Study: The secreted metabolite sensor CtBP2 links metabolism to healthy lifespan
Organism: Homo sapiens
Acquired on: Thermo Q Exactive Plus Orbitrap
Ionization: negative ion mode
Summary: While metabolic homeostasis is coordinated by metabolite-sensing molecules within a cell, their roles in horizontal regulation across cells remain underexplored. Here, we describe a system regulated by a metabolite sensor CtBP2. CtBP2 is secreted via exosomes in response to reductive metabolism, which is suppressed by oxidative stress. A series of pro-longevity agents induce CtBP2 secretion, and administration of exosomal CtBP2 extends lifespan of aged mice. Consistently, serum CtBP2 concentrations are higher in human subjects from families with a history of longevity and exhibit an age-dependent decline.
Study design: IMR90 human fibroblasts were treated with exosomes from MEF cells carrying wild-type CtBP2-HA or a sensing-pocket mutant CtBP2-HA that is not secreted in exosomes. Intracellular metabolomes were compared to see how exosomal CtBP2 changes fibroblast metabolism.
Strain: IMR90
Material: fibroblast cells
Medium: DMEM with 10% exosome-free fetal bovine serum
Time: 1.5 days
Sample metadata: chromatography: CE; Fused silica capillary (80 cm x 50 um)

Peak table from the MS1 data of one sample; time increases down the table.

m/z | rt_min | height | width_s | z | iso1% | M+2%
434.839 | 3.16 | 5.7e3 | 7 | 1 | 33 | -
117.004 | 3.17 | 1.9e4 | 7 | - | - | -
216.916 | 3.17 | 1.2e4 | 12 | - | - | -
179.961 | 3.17 | 6.2e3 | 9 | - | - | -
196.971 | 3.17 | 5.9e3 | 8 | - | - | -
274.906 | 3.18 | 9.3e3 | 6 | 1 | 29 | 23
296.882 | 3.18 | 6.8e3 | 7 | - | - | -
237.993 | 3.19 | 6.3e3 | 6 | 1 | 25 | -
312.904 | 3.19 | 5.1e3 | 7 | - | - | -
202.029 | 3.19 | 2.7e4 | 7 | 1 | 4 | -
214.927 | 3.19 | 1.2e4 | 5 | 1 | 14 | 19
314.893 | 3.20 | 3.0e4 | 7 | - | - | -
412.869 | 3.20 | 1.8e4 | 6 | - | - | -
75.562 | 3.20 | 1.5e4 | 3 | - | - | -
136.949 | 3.20 | 1.3e4 | 11 | - | - | -
234.926 | 3.20 | 1.1e4 | 6 | - | - | -
316.890 | 3.20 | 4.9e3 | 7 | - | - | -
96.971 | 3.20 | 4.6e3 | 3 | - | - | -
74.994 | 3.20 | 4.6e3 | 9 | - | - | -
202.026 | 3.21 | 4.3e4 | 6 | 1 | 3 | -
532.816 | 3.21 | 4.7e3 | 5 | - | - | -
76.970 | 3.23 | 1.7e4 | 7 | - | - | -
195.077 | 3.24 | 1.2e5 | 2 | 1 | 9 | -
153.067 | 3.24 | 6.2e4 | 2 | - | - | -
233.033 | 3.24 | 4.8e4 | 2 | - | - | -
331.010 | 3.24 | 3.8e4 | 2 | - | - | -
255.099 | 3.24 | 2.0e4 | 2 | - | - | -
428.987 | 3.24 | 1.6e4 | 2 | - | - | -
255.003 | 3.24 | 1.3e4 | 2 | - | - | -
315.893 | 3.26 | 4.5e3 | 6 | - | - | -
176.936 | 3.29 | 2.0e4 | 2 | - | - | -
434.851 | 3.29 | 5.1e3 | 8 | - | - | -
159.015 | 3.30 | 2.8e4 | 5 | - | - | -
76.970 | 3.30 | 1.3e4 | 2 | - | - | -
510.846 | 3.31 | 1.4e4 | 10 | - | - | -
75.562 | 3.32 | 1.6e4 | 7 | - | - | -
532.828 | 3.33 | 6.4e3 | 10 | - | - | -
176.936 | 3.36 | 2.5e4 | 4 | - | - | -
608.823 | 3.37 | 5.7e3 | 9 | - | - | -
154.947 | 3.37 | 4.4e3 | 10 | - | - | -
